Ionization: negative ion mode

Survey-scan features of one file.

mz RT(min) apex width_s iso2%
629.451 17.72 8.8e1 5 -
1155.844 17.72 8.2e1 9 -
887.680 17.73 1.0e3 13 20
647.417 17.73 1.4e2 5 -
859.607 17.73 1.2e2 7 -
873.659 17.73 1.0e2 5 -
627.437 17.73 7.7e1 6 -
697.482 17.74 4.0e3 5 16
991.736 17.74 8.8e1 12 -
719.473 17.75 2.1e2 6 -
797.409 17.75 2.1e2 5 27
1123.857 17.75 9.7e1 16 -
1162.859 17.75 9.2e1 13 -
1133.853 17.76 1.5e3 48 40
817.581 17.76 9.0e1 7 -
890.686 17.76 7.8e1 5 -
613.430 17.77 4.1e2 5 -
1093.844 17.77 1.4e2 53 -
655.510 17.77 1.4e2 4 -
1137.866 17.77 1.1e2 4 -
1148.857 17.77 9.8e1 17 -
930.700 17.77 8.7e1 11 -
985.802 17.78 2.4e2 59 36
903.687 17.78 1.6e2 38 -
711.525 17.78 9.3e1 4 -
1066.798 17.78 7.7e1 10 -
1049.788 17.79 2.3e2 3 -
190.929 17.82 7.8e2 3 -
582.710 17.82 2.1e2 3 -
775.585 17.82 1.9e2 2 -
687.638 17.82 1.7e2 3 -
703.626 17.82 1.3e2 3 -
377.802 17.82 1.3e2 3 -
463.784 17.82 1.2e2 3 -
1112.381 17.82 9.8e1 2 -
564.709 17.82 9.7e1 4 -
656.691 17.83 3.7e2 3 -
773.599 17.83 2.2e2 4 -
533.719 17.83 1.6e2 3 -
765.590 17.83 1.5e2 4 -
